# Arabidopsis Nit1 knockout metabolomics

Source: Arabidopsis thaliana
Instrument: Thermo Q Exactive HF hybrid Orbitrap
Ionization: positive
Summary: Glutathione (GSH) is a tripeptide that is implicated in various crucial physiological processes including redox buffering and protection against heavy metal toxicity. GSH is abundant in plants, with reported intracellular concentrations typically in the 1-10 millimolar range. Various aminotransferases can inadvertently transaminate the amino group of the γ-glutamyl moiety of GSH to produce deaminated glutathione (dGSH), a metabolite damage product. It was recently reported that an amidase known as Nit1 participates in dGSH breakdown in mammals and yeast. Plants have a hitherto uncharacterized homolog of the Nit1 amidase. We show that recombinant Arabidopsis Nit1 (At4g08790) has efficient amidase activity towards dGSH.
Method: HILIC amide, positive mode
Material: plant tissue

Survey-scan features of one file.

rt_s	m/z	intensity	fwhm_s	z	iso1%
107	106.0500	6.2e5	2	-	-
107	335.1607	1.4e6	8	-	-
107	230.2482	1.3e6	2	1	19
107	401.1382	1.2e6	4	1	21
109	87.0555	8.2e5	3	-	-
110	61.0400	1.1e6	4	-	-
110	342.1046	3.2e6	5	1	13
110	575.1769	9.6e5	6	1	33
111	189.0947	3.0e6	3	1	9
111	116.0708	3.5e6	2	-	-
113	387.2020	8.9e5	4	1	20
114	200.2012	6.0e5	3	1	10
115	88.0759	3.5e6	4	-	-
115	106.0501	6.5e5	3	-	-
115	137.0633	2.1e6	4	1	7
116	92.0371	9.9e5	9	-	-
116	510.1700	6.3e5	7	1	31
116	131.0527	1.8e6	2	-	-
116	278.1505	6.3e5	6	1	15
117	122.0966	2.4e6	2	1	8
118	365.0496	2.5e6	4	1	12
118	349.0756	1.7e6	4	1	15
118	150.0552	1.4e6	18	1	9
119	131.0527	3.9e6	3	1	6
119	103.0578	1.4e6	4	-	-
119	235.1809	5.1e6	3	1	14
119	168.0658	4.7e6	17	1	9
119	303.1344	1.4e6	4	1	17
119	404.1921	7.1e5	4	1	23
120	384.1329	9.9e5	4	-	-
120	187.0604	8.8e5	3	-	-
121	88.0759	3.6e6	12	-	-
121	158.1906	6.6e5	3	-	-
121	327.1049	6.4e5	3	-	-
122	214.0804	6.1e5	24	-	-
122	214.1019	5.9e5	4	-	-
122	180.1022	4.9e6	3	1	11
122	144.1749	2.3e6	3	-	-
122	130.0501	2.0e6	13	-	-
122	219.0590	1.5e6	4	1	11
122	120.0810	1.0e6	2	-	-
122	201.1423	4.5e6	2	1	12
122	137.0599	1.8e6	2	1	8
122	99.0919	9.2e5	2	-	-
123	188.1284	3.9e6	29	1	9
123	130.1592	2.1e6	3	-	-
123	161.0633	1.9e6	3	1	7
123	341.1206	9.7e5	6	1	15
123	106.0501	8.0e5	15	-	-
123	174.1128	6.8e5	15	-	-
123	464.2134	4.4e6	5	1	22
123	257.1023	3.9e6	5	1	14
123	118.0653	3.6e6	13	1	9
123	179.0740	2.4e6	3	1	8
123	147.0443	2.1e6	5	1	13
123	91.0544	1.7e6	5	1	10
123	535.1818	1.5e6	9	1	34
123	109.0432	1.5e6	5	-	-
123	808.3033	1.4e6	10	1	43
123	370.0960	1.1e6	3	1	18
123	109.0456	9.7e5	4	-	-
123	419.1554	7.3e5	4	1	20
124	206.1213	2.1e6	5	1	12
124	127.1231	1.7e6	1	1	12
124	158.0273	4.7e6	7	-	-
124	214.0778	7.0e5	6	-	-
125	200.1470	1.0e6	2	-	-
125	133.1013	3.2e6	3	-	-
126	133.1014	4.7e6	2	1	10
126	137.0963	3.6e6	3	1	11
126	316.1396	1.8e6	5	1	16
126	323.1242	8.5e5	15	-	-
126	187.0604	8.0e5	5	-	-
126	247.1544	7.7e5	5	-	-
126	420.2237	6.9e5	3	-	-
127	209.1540	5.4e6	12	-	-
127	398.1388	5.1e6	6	1	14
127	146.0604	3.0e6	3	1	11
127	207.0768	2.6e6	3	1	10
127	335.1607	2.5e6	4	1	28
127	141.0040	2.2e6	5	-	-
127	330.1045	2.2e6	4	1	11
127	388.2336	2.2e6	4	1	20
127	183.0655	1.7e6	5	-	-
127	117.0371	1.5e6	4	-	-
127	409.1630	1.4e6	3	1	18
127	234.1527	1.2e6	2	-	-
127	182.0815	1.0e6	4	-	-
127	350.2180	8.7e5	5	-	-
127	146.0813	8.1e5	5	-	-
127	308.1132	7.7e5	4	-	-
127	416.2651	7.5e5	4	1	20
127	280.1227	7.5e5	2	-	-
127	155.0705	7.3e5	7	-	-
127	86.0602	7.2e5	4	-	-
127	419.0681	6.8e5	8	-	-
127	325.1398	6.3e5	4	-	-
128	130.0501	2.6e6	11	-	-
128	220.0820	8.6e5	4	-	-
128	241.1074	6.2e5	4	-	-
128	292.1184	7.6e5	5	1	18
129	364.1972	2.9e6	5	1	16
129	90.0552	5.8e5	13	-	-
130	369.1914	2.5e6	5	1	20
130	330.1916	1.2e6	9	1	16
130	342.1046	2.8e6	7	1	13
130	186.1314	6.6e5	2	-	-
130	323.0885	7.9e5	4	-	-
131	425.1578	1.3e6	5	1	25
131	432.2597	8.3e5	6	-	-
131	350.1816	6.5e5	8	1	33
131	214.0804	7.6e5	3	-	-
132	155.1544	3.9e6	3	1	9
132	409.1837	5.8e5	5	1	26
132	165.1277	4.1e6	5	1	11
132	387.2019	4.0e6	6	1	18
132	192.1055	3.9e6	3	1	10
132	189.1276	2.8e6	5	1	17
132	183.1383	2.2e6	5	1	10
132	285.0973	1.9e6	5	1	17
132	107.0857	1.9e6	6	1	9
132	180.0869	1.7e6	5	-	-
132	147.1170	1.6e6	5	1	13
132	123.0806	1.4e6	5	-	-
132	149.0963	1.3e6	5	1	10
132	285.1337	1.1e6	5	1	16
132	167.1069	1.1e6	6	1	16
132	127.0392	9.4e5	7	-	-
132	85.0286	8.6e5	6	-	-
132	121.1014	8.5e5	6	-	-
132	105.0701	7.4e5	6	-	-
132	147.0766	6.6e5	55	-	-
132	175.0791	6.5e5	2	-	-
132	205.0434	6.5e5	4	-	-
132	123.0442	6.4e5	4	-	-
132	323.0533	6.4e5	4	-	-
132	437.1215	5.8e5	4	-	-
132	205.0710	5.7e5	6	-	-
133	103.9557	2.1e6	4	-	-
133	121.9663	1.6e6	3	-	-
133	105.9539	7.3e5	5	-	-
133	123.9646	5.8e5	3	-	-
134	102.0551	2.3e6	1	-	-
134	136.0619	1.7e6	5	-	-
134	238.1158	1.3e6	5	-	-
134	207.1020	1.0e6	5	1	14
134	243.0863	6.6e5	4	-	-
134	479.1515	6.5e5	9	-	-
134	102.0552	5.6e6	3	-	-
134	399.1518	5.4e6	5	1	17
134	133.1013	2.7e6	5	1	11
134	404.1558	2.0e6	8	1	19
134	310.1324	1.8e6	5	-	-
134	137.0963	1.7e6	6	1	9
134	480.1593	1.0e6	8	-	-
134	148.0792	8.2e5	5	-	-
134	210.1572	7.7e5	12	-	-
134	253.0645	7.4e5	5	-	-
134	294.0825	6.0e5	12	-	-
134	101.0599	5.8e5	6	-	-
135	280.1395	6.7e5	5	-	-
136	561.1612	3.0e6	8	1	34
136	155.0606	1.6e6	6	-	-
136	227.1281	8.0e5	5	-	-
136	269.1024	7.8e5	4	1	18
136	282.1551	7.4e5	5	-	-
136	286.1290	5.9e5	4	-	-
136	189.0581	5.8e5	21	-	-
136	224.0769	4.4e6	21	1	8
136	88.0759	3.4e6	15	-	-
136	252.0727	2.3e6	3	-	-
136	400.1070	2.1e6	5	1	18
136	379.1142	8.8e5	6	1	22
136	233.1652	5.9e5	2	-	-
137	366.1191	1.1e6	5	-	-
138	359.1707	3.2e6	5	1	19
138	167.1545	1.5e6	2	-	-
138	142.1229	9.8e5	13	-	-
138	385.1863	8.2e5	6	1	25
138	261.1603	6.7e5	2	-	-
138	189.0760	5.8e5	4	-	-
139	350.2180	5.3e6	5	1	17
139	130.0501	3.6e6	7	-	-
139	103.0578	1.9e6	5	-	-
139	319.1504	1.1e6	5	-	-
139	171.1382	1.0e6	4	-	-
139	201.1124	5.8e5	3	-	-
140	131.0527	5.4e6	3	-	-
140	291.0837	2.1e6	5	-	-
140	327.0936	9.4e5	4	-	-
141	130.0653	2.7e6	3	-	-
141	214.1021	5.8e5	8	-	-
142	274.2745	6.1e5	3	-	-
142	182.1907	5.8e5	3	-	-
142	381.1122	5.4e6	4	1	18
142	349.1037	3.1e6	6	1	22
142	116.1435	2.5e6	1	-	-
142	173.0713	2.3e6	4	-	-
142	336.1084	2.0e6	7	1	17
142	91.0544	1.1e6	5	-	-
142	92.0370	1.1e6	4	-	-
142	188.0920	9.2e5	5	-	-
142	170.0814	8.3e5	4	-	-
142	156.1022	8.1e5	30	-	-
142	403.0939	7.2e5	4	-	-
142	387.1296	7.0e5	7	-	-
142	426.1705	6.4e5	5	-	-
142	171.1211	6.1e5	29	-	-
142	186.0794	5.9e5	5	-	-
142	152.0709	5.9e5	3	-	-
142	288.1446	4.2e6	5	1	13
142	418.2079	2.5e6	4	1	21
142	419.0680	2.5e6	4	1	20
142	162.0374	2.4e6	5	1	11
142	373.0834	2.2e6	4	1	20
142	223.1332	2.1e6	4	1	17
142	354.1010	2.1e6	4	-	-
142	396.1594	2.0e6	5	1	17
142	370.0963	1.9e6	6	1	25
142	149.0296	1.9e6	4	-	-
142	146.0604	1.7e6	5	1	9
142	92.0300	1.4e6	4	-	-
142	239.1282	1.3e6	4	1	15
142	355.1036	1.3e6	4	1	17
142	97.0286	1.2e6	6	-	-
142	156.0684	1.2e6	5	-	-
142	392.0573	1.0e6	4	-	-
142	184.0608	1.0e6	4	-	-
142	207.0768	9.7e5	4	-	-
142	158.1000	9.6e5	2	-	-
142	92.0318	8.2e5	5	-	-
142	422.0675	7.0e5	4	-	-
142	309.0909	6.1e5	5	-	-
142	127.0504	5.8e5	3	-	-
143	118.0653	2.2e6	7	-	-
143	350.1240	8.5e5	4	-	-
143	373.1225	8.8e5	4	-	-
144	372.1311	3.9e6	5	-	-
144	384.1118	3.7e6	4	1	17
144	192.0476	1.4e6	5	1	13
144	207.1786	1.2e6	2	-	-
144	205.1226	5.9e5	9	-	-
144	274.1410	1.1e6	6	-	-
144	192.1055	1.0e6	5	-	-
144	403.1327	6.5e5	4	-	-
145	310.1654	7.7e5	2	-	-
145	122.0966	1.0e6	37	-	-
147	130.0653	2.8e6	4	-	-
147	239.0917	4.2e6	4	1	12
147	362.1451	4.1e6	5	1	15
147	183.0655	3.1e6	6	1	11
147	118.0653	2.5e6	19	-	-
147	103.0578	1.4e6	5	-	-
147	132.1021	1.4e6	3	-	-
147	97.0286	1.3e6	9	-	-
147	316.1395	1.1e6	7	-	-
147	257.1023	9.5e5	4	-	-
147	315.0802	8.5e5	5	-	-
147	147.0443	5.7e5	3	-	-
148	237.1336	9.5e5	5	-	-
148	254.1601	3.1e6	5	1	12
149	191.1432	3.7e6	6	1	14
149	133.1013	1.9e6	4	1	13
149	149.1367	1.8e6	2	-	-
149	145.0497	1.5e6	9	-	-
149	137.0963	1.4e6	4	-	-
149	127.0391	1.0e6	9	-	-
149	151.1400	7.8e5	2	-	-
149	155.0704	6.8e5	6	-	-
149	400.1234	5.7e5	8	-	-
149	163.0603	7.0e5	8	-	-
149	223.0539	1.3e6	5	1	13
149	101.0599	1.1e6	5	-	-
149	279.0802	1.0e6	5	-	-
149	535.1817	7.8e5	7	1	31
149	117.0370	7.2e5	5	-	-
149	274.2744	6.8e5	6	-	-
149	330.1045	6.2e5	4	-	-
150	266.1601	9.6e5	7	-	-
150	431.3928	2.4e6	3	1	25
151	164.0742	4.5e6	3	1	6
151	85.0285	9.1e5	9	-	-
151	189.0581	6.5e5	32	-	-
151	130.0501	4.7e6	12	-	-
151	242.0874	2.2e6	51	1	9
151	209.1539	2.1e6	8	1	15
151	196.0642	2.0e6	61	-	-
151	271.1656	1.5e6	9	-	-
151	364.1971	1.2e6	5	-	-
151	180.0869	1.1e6	9	-	-
151	369.1913	9.3e5	5	1	24
151	106.0501	8.8e5	24	-	-
151	136.0619	7.8e5	5	-	-
151	385.1368	6.2e5	5	-	-
151	176.0708	5.9e5	9	-	-
151	386.0157	5.8e5	6	-	-
151	121.1013	5.6e5	11	-	-
152	388.2004	1.8e6	5	1	16
152	285.1337	6.8e5	5	-	-
153	302.1239	3.2e6	5	1	12
153	285.0973	9.3e5	5	-	-
153	403.3617	3.2e6	2	1	25
153	160.0759	2.6e6	7	-	-
153	119.1260	6.9e5	2	-	-
153	167.1068	6.3e5	5	-	-
153	425.1577	5.7e5	7	-	-
154	189.1277	1.3e6	6	1	17
154	107.0857	1.2e6	7	-	-
154	147.1169	7.9e5	6	-	-
154	373.1433	2.9e6	6	-	-
154	281.1599	2.8e6	5	1	12
154	119.1069	2.4e6	5	1	8
154	192.0657	2.0e6	6	1	13
154	165.1276	2.0e6	5	1	9
154	387.2019	1.9e6	7	-	-
154	183.1383	1.1e6	6	-	-
154	149.0963	8.0e5	5	-	-
154	372.2011	7.7e5	6	-	-
154	234.1339	7.4e5	5	-	-
154	123.0806	7.4e5	8	-	-
154	418.1365	5.9e5	8	-	-
154	355.1756	5.8e5	6	-	-
154	127.0504	5.6e5	8	-	-
154	128.1435	4.2e6	4	1	8
154	214.0804	6.1e5	3	-	-
154	178.1342	5.8e5	3	-	-
155	102.4117	9.4e5	3	-	-
156	101.8445	1.4e6	2	-	-
156	237.1125	3.9e6	5	1	13
156	61.0399	3.8e6	2	-	-
156	417.1332	2.5e6	8	-	-
156	371.2069	1.9e6	4	-	-
156	359.1706	1.6e6	6	1	27
156	133.1013	1.2e6	2	-	-
156	100.8788	1.2e6	3	-	-
156	103.4001	1.1e6	3	-	-
156	221.1175	1.1e6	3	-	-
156	383.1455	8.2e5	9	-	-
156	310.1323	7.4e5	6	-	-
156	321.1087	7.4e5	3	-	-
156	318.0979	6.0e5	5	-	-
156	374.1463	5.8e5	7	-	-
157	146.1177	4.7e6	3	1	9
157	375.3302	3.6e6	2	1	26
157	130.0653	2.8e6	2	-	-
157	387.1219	1.2e6	6	-	-
157	399.1517	1.4e6	3	1	15
157	86.0966	7.1e5	3	-	-
158	125.1076	5.9e5	10	-	-
158	336.1083	1.2e6	6	-	-
158	146.0604	9.3e5	6	-	-
158	128.1071	6.2e5	5	-	-
158	130.0652	4.8e6	1	-	-
160	350.2179	1.9e6	5	-	-
160	342.2128	8.3e5	4	-	-
160	161.0633	3.5e6	2	-	-
160	288.1446	2.7e6	6	1	15
160	170.0814	1.7e6	4	-	-
160	92.0370	1.2e6	3	-	-
160	197.1175	1.2e6	11	1	10
161	207.0768	3.1e6	5	1	12
161	223.1332	1.7e6	15	-	-
161	205.1226	8.8e5	6	-	-
161	237.1336	8.0e5	8	-	-
161	88.1122	6.4e5	4	-	-
162	83.0605	1.4e6	7	-	-
163	128.0530	4.7e6	2	-	-
163	132.1021	2.0e6	3	-	-
163	103.0578	1.2e6	6	-	-
163	181.0860	7.8e5	5	-	-
163	114.0552	7.5e5	5	-	-
163	132.0657	7.2e5	5	-	-
164	139.9149	1.6e6	29	-	-
164	309.0908	1.1e6	7	1	16
164	245.0959	9.4e5	7	-	-
164	278.1240	8.0e5	8	-	-
164	239.1282	7.6e5	8	-	-
164	173.0713	6.8e5	5	-	-
164	123.9410	5.8e5	29	-	-
164	146.1542	5.8e5	4	-	-
165	352.1509	2.8e6	5	-	-
165	80.1342	2.2e6	2	-	-
165	341.1714	1.1e6	5	1	28
165	252.1092	9.6e5	8	-	-
165	561.1612	6.3e5	12	1	37
165	137.0600	6.0e5	7	-	-
165	227.0915	5.9e5	8	-	-
166	207.1384	4.0e6	6	1	15
166	161.0633	3.3e6	4	-	-
166	231.0439	2.9e6	8	1	8
166	118.0653	2.1e6	4	-	-
166	192.0507	1.6e6	20	-	-
166	116.1072	5.7e5	2	-	-
167	124.0872	1.2e6	38	1	9
167	131.0640	7.0e5	2	-	-
168	349.1038	9.6e5	6	1	22
168	156.1386	2.2e6	5	1	10
168	113.1075	1.6e6	3	-	-
169	161.0633	3.5e6	3	1	9
169	145.0796	9.6e5	2	-	-
